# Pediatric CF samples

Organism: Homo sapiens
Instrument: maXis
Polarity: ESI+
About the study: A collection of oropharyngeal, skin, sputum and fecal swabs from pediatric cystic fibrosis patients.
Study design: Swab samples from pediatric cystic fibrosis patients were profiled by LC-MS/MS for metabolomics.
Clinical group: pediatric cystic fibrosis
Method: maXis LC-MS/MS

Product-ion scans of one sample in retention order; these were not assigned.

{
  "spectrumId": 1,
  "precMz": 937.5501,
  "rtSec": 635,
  "mz_values": [937.549, 935.531, 413.032, 414.038, 935.657, 395.032, 935.705, 712.366, 934.674, 470.106, 582.220, 283.261, 469.089, 934.744, 307.267, 396.027, 471.092, 599.421, 600.238, 527.163, 415.029, 368.026],
  "intensity_values": [100, 11, 4, 4, 3, 3, 2, 2, 2, 2, 2, 2, 2, 2, 2, 2, 1, 1, 1, 1, 1, 1]
}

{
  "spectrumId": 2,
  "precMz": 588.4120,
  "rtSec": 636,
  "mz_values": [389.249, 307.187, 447.292, 317.169, 117.088, 233.175, 585.406, 302.139, 564.385, 305.169, 505.338, 586.444, 318.186, 175.134, 525.344, 409.271, 303.150, 177.138, 319.190, 111.080, 398.343, 309.230],
  "intensity_values": [100, 76, 59, 51, 51, 48, 44, 40, 37, 36, 35, 35, 29, 29, 24, 24, 23, 22, 20, 19, 19, 18]
}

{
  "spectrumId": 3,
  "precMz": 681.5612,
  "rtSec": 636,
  "mz_values": [365.134, 681.565, 337.104, 199.167, 366.139, 401.229, 679.546, 679.476, 338.108, 367.138, 359.222, 397.196, 678.524, 167.113, 423.362],
  "intensity_values": [100, 82, 40, 32, 20, 15, 10, 9, 9, 8, 5, 5, 5, 4, 4]
}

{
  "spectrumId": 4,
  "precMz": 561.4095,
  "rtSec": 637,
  "mz_values": [561.411, 559.516, 275.126, 559.393, 227.200, 559.436, 477.354, 251.116, 209.113, 252.120, 191.147, 179.141, 149.134, 543.380, 559.855, 105.078, 310.302, 135.111, 155.139, 256.228, 309.261, 301.175],
  "intensity_values": [100, 7, 4, 2, 2, 2, 2, 2, 2, 1, 1, 1, 1, 1, 1, 1, 1, 1, 1, 1, 1, 1]
}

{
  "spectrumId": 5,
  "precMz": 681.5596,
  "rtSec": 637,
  "mz_values": [365.135, 681.560, 337.102, 366.135, 199.170, 679.553, 338.109, 283.261, 679.462, 367.140, 613.472, 678.543, 145.101],
  "intensity_values": [100, 89, 36, 24, 24, 14, 13, 9, 7, 5, 5, 5, 5]
}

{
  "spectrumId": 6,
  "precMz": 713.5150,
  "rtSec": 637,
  "mz_values": [713.521, 710.596, 403.246, 711.600, 709.599, 711.524, 228.212, 165.091, 207.146, 123.079, 657.437, 431.268, 239.126, 227.200, 483.356, 303.116, 321.239, 645.460, 129.095, 264.275, 669.405, 679.526],
  "intensity_values": [100, 24, 21, 17, 16, 15, 14, 12, 11, 10, 10, 10, 10, 9, 9, 9, 9, 9, 8, 8, 8, 8]
}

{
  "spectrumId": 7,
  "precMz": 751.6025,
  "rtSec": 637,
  "mz_values": [751.602, 749.515, 311.292, 310.282, 309.276, 561.413, 227.197, 749.607, 437.223, 748.512, 228.215, 411.359, 562.409, 211.141, 259.132, 748.588, 207.130, 312.296, 211.092, 726.496, 85.102, 177.126],
  "intensity_values": [100, 92, 18, 12, 10, 9, 7, 7, 6, 6, 5, 5, 5, 5, 5, 4, 4, 4, 4, 4, 4, 4]
}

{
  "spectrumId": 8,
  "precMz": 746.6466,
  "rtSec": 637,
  "mz_values": [309.277, 311.292, 310.282, 227.130, 133.083, 744.582, 397.224, 539.427, 189.120, 743.594, 415.229, 746.652, 337.107, 742.596, 437.215, 561.408, 743.533, 709.517, 403.237, 189.161, 744.523, 416.231],
  "intensity_values": [100, 32, 29, 19, 11, 9, 9, 9, 8, 7, 7, 6, 6, 6, 6, 6, 6, 6, 5, 4, 4, 4]
}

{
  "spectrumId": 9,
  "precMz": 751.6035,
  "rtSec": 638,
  "mz_values": [751.600, 311.291, 749.511, 310.281, 749.582, 227.199, 309.278, 312.303, 221.154, 748.558, 133.082, 561.429, 132.089, 357.278, 235.098, 748.665, 217.085, 611.463, 339.324, 175.095, 215.161, 333.196],
  "intensity_values": [100, 26, 25, 12, 12, 11, 10, 8, 7, 6, 6, 6, 5, 5, 4, 4, 4, 4, 3, 3, 3, 3]
}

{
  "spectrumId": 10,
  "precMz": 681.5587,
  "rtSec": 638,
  "mz_values": [365.133, 681.562, 337.105, 366.136, 199.168, 679.544, 401.226, 109.064, 679.483, 429.260, 284.263, 267.156, 461.337, 224.132, 338.111, 200.172, 227.201, 285.264, 283.258, 399.218, 409.250],
  "intensity_values": [100, 99, 52, 25, 24, 13, 9, 7, 6, 6, 6, 6, 6, 5, 5, 5, 5, 5, 4, 4, 4]
}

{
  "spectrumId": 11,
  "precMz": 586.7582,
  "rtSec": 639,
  "mz_values": [411.357, 389.248, 412.365, 117.091, 447.287, 397.349, 505.331, 563.378, 584.444, 175.133, 409.271, 301.146, 331.208, 371.237, 387.233, 233.173, 448.293, 305.173, 135.120, 583.453, 101.094, 367.271],
  "intensity_values": [100, 43, 41, 38, 33, 26, 21, 18, 18, 17, 17, 17, 16, 16, 16, 16, 14, 14, 13, 13, 13, 13]
}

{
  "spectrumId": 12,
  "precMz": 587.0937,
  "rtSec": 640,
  "mz_values": [411.362, 505.331, 412.360, 585.449, 585.418, 397.343, 331.202, 389.247, 447.288, 584.433, 117.091, 291.218, 387.237, 429.276, 448.291, 175.133, 380.244, 186.122, 197.115, 409.260, 303.164, 563.369],
  "intensity_values": [100, 35, 34, 28, 28, 25, 22, 22, 20, 20, 20, 20, 19, 19, 19, 18, 16, 16, 15, 14, 14, 14]
}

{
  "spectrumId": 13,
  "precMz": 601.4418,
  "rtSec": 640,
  "mz_values": [317.171, 601.440, 315.155, 599.425, 318.168, 598.457, 412.362, 167.104, 344.186, 499.375, 87.046, 316.158, 135.118, 411.359, 265.142, 319.184, 342.782, 317.258, 346.201, 283.261, 175.063, 322.255],
  "intensity_values": [100, 70, 53, 40, 19, 14, 11, 11, 11, 11, 10, 10, 9, 9, 8, 8, 8, 8, 8, 8, 8, 8]
}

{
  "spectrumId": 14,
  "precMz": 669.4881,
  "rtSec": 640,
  "mz_values": [669.488, 343.220, 325.196, 667.499, 365.130, 227.138, 267.267, 415.261, 666.497, 413.266, 327.198, 383.232, 111.080, 642.464, 535.452, 134.102, 166.126, 169.099, 242.086, 666.566, 95.087, 149.064],
  "intensity_values": [100, 11, 9, 8, 8, 7, 7, 6, 6, 5, 5, 5, 5, 5, 5, 5, 4, 4, 4, 4, 4, 4]
}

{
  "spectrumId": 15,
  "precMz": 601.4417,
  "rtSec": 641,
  "mz_values": [317.170, 601.437, 315.156, 319.184, 318.173, 599.423, 599.466, 283.258, 301.132, 261.153, 223.130, 365.135, 309.276, 598.468, 347.230, 535.428, 397.400, 412.365, 343.169, 345.202, 316.163, 320.194],
  "intensity_values": [100, 53, 22, 19, 19, 19, 18, 16, 13, 13, 12, 12, 10, 10, 10, 10, 9, 9, 8, 8, 8, 7]
}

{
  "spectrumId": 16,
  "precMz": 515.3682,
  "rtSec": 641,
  "mz_values": [515.364, 249.107, 259.128, 233.110, 255.238, 443.349, 231.099, 260.130, 235.133, 149.137, 249.251, 111.077, 203.036, 315.192, 125.095, 143.104, 198.087, 113.056, 151.070, 135.087, 253.172, 251.112],
  "intensity_values": [100, 23, 17, 13, 12, 9, 9, 8, 7, 6, 6, 6, 6, 6, 6, 6, 6, 6, 6, 5, 5, 4]
}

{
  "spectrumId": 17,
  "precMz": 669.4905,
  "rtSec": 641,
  "mz_values": [669.491, 667.546, 666.546, 667.481, 228.206, 325.192, 365.136, 343.218, 389.236, 387.237, 413.260, 385.229, 415.315, 303.198, 305.245, 590.400, 155.106, 119.085, 110.068, 245.147, 388.196, 601.822],
  "intensity_values": [100, 15, 14, 11, 10, 10, 10, 9, 8, 8, 8, 8, 8, 7, 7, 7, 6, 6, 6, 6, 6, 6]
}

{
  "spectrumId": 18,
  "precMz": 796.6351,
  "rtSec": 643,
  "mz_values": [796.628, 793.599, 309.276, 310.280, 312.292, 183.099, 241.160, 311.282, 485.287, 467.370, 233.167, 730.531, 93.067, 446.323, 226.951, 255.055, 327.203, 662.450, 134.092, 271.108, 291.190, 439.229],
  "intensity_values": [100, 16, 13, 9, 7, 7, 6, 6, 6, 6, 6, 6, 5, 5, 5, 5, 5, 5, 5, 5, 5, 5]
}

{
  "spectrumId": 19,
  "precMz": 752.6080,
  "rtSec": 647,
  "mz_values": [752.610, 311.293, 749.597, 353.222, 309.276, 749.534, 750.509, 337.199, 310.281, 179.108, 312.298, 223.133, 144.107, 227.197, 251.161, 295.223, 175.118, 685.499, 683.437, 239.144, 549.419, 497.252],
  "intensity_values": [100, 19, 14, 11, 10, 9, 7, 6, 6, 6, 6, 6, 5, 5, 5, 5, 5, 5, 5, 5, 5, 5]
}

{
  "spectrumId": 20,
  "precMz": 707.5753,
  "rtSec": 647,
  "mz_values": [707.577, 365.135, 311.292, 705.523, 705.461, 704.518, 366.133, 133.085, 295.228, 307.186, 550.442, 173.137, 127.149, 177.165, 193.158, 312.305, 197.134, 309.281, 307.107, 617.420, 563.371, 274.187],
  "intensity_values": [100, 70, 30, 28, 13, 13, 12, 11, 6, 6, 6, 6, 6, 6, 6, 6, 5, 5, 5, 5, 5, 5]
}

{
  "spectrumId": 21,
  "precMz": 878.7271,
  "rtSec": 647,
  "mz_values": [309.278, 310.281, 878.718, 874.608, 875.108, 133.091, 875.630, 875.581, 876.625, 563.378, 699.462, 563.425, 175.129, 275.199, 117.096, 564.415, 183.205, 89.057, 116.084, 597.453, 876.100, 751.473],
  "intensity_values": [100, 28, 23, 20, 19, 19, 15, 12, 11, 9, 9, 8, 8, 8, 7, 7, 7, 7, 7, 7, 7, 6]
}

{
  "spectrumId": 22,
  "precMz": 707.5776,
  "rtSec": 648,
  "mz_values": [707.578, 365.134, 311.290, 705.543, 705.472, 366.139, 310.282, 641.496, 704.500, 421.251, 420.246, 419.228, 571.431, 165.091, 309.278, 366.270, 295.154, 483.417, 631.495, 137.130, 193.161, 111.085],
  "intensity_values": [100, 98, 42, 28, 18, 16, 15, 14, 12, 9, 8, 8, 8, 8, 7, 7, 7, 7, 7, 7, 7, 6]
}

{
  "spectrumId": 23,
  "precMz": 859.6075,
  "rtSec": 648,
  "mz_values": [859.609, 857.653, 856.641, 857.615, 309.276, 857.577, 855.633, 365.140, 307.182, 186.121, 399.240, 505.330, 425.385, 777.818, 99.078, 116.079, 855.691, 337.103, 228.205, 165.171, 409.275, 521.389],
  "intensity_values": [100, 14, 14, 14, 13, 13, 9, 9, 8, 7, 6, 6, 6, 6, 5, 5, 5, 5, 5, 5, 4, 4]
}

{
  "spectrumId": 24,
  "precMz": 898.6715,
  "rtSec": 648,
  "mz_values": [898.677, 896.731, 233.172, 447.297, 175.131, 895.714, 896.652, 291.215, 227.196, 307.262, 255.231, 157.121, 117.091, 621.408, 894.713, 679.464, 283.256, 197.111, 737.505, 115.077, 853.601, 308.266],
  "intensity_values": [100, 63, 57, 51, 45, 43, 38, 37, 36, 34, 33, 31, 30, 30, 30, 29, 25, 23, 22, 20, 19, 19]
}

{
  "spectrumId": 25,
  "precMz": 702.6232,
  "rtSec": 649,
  "mz_values": [309.277, 310.281, 417.222, 699.484, 311.292, 387.249, 700.480, 419.243, 264.265, 700.529, 265.276, 312.295, 419.288, 365.130, 699.550, 227.124, 443.325, 445.290, 339.280, 698.977, 189.108, 702.623],
  "intensity_values": [100, 21, 19, 16, 16, 13, 12, 10, 8, 8, 7, 6, 6, 6, 6, 5, 5, 5, 5, 5, 4, 4]
}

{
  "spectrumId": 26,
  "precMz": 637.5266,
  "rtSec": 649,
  "mz_values": [637.533, 325.199, 635.478, 337.101, 635.513, 199.167, 338.111, 125.095, 383.215, 78.042, 395.359, 499.361, 165.085, 209.110, 109.096, 634.512, 211.093, 373.209, 173.118, 195.141, 158.170, 167.142],
  "intensity_values": [100, 32, 20, 19, 18, 12, 9, 8, 8, 7, 7, 7, 7, 7, 6, 6, 6, 6, 6, 6, 6, 6]
}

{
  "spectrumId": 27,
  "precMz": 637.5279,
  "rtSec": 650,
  "mz_values": [637.533, 635.463, 635.499, 199.168, 325.197, 337.110, 211.150, 151.112, 634.551, 229.106, 123.041, 269.101, 384.316, 211.098, 219.209, 634.512, 233.109, 140.079, 323.185, 635.590, 147.115, 417.333],
  "intensity_values": [100, 20, 19, 17, 10, 7, 6, 6, 6, 6, 5, 5, 5, 4, 4, 4, 4, 4, 4, 4, 4, 4]
}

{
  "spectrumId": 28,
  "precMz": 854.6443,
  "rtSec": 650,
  "mz_values": [854.632, 227.199, 307.261, 255.232, 283.259, 309.276, 308.265, 851.606, 852.714, 417.247, 256.232, 157.123, 476.287, 851.687, 267.156, 643.509, 152.111, 199.167, 337.230, 233.184, 852.596, 511.396],
  "intensity_values": [100, 87, 67, 63, 56, 32, 28, 23, 20, 19, 18, 15, 15, 15, 15, 13, 13, 12, 12, 11, 11, 11]
}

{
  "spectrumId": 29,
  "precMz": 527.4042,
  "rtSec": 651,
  "mz_values": [243.134, 527.409, 525.406, 244.135, 135.114, 217.121, 255.053, 136.083, 167.051, 315.226, 176.151, 240.890, 162.045, 273.145, 243.250, 329.242, 121.098, 283.181, 287.120],
  "intensity_values": [100, 52, 24, 24, 8, 6, 6, 6, 5, 5, 5, 5, 5, 4, 4, 4, 4, 4, 4]
}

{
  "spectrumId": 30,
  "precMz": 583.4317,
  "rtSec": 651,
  "mz_values": [299.160, 583.429, 581.436, 300.161, 581.515, 580.496, 278.224, 107.086, 170.127, 163.144, 528.412, 266.274, 327.187, 227.199, 331.204, 267.291, 316.162, 228.192, 85.033, 193.119, 119.089, 303.152],
  "intensity_values": [100, 70, 34, 13, 7, 6, 6, 6, 6, 5, 5, 5, 5, 5, 5, 5, 5, 4, 4, 4, 4, 4]
}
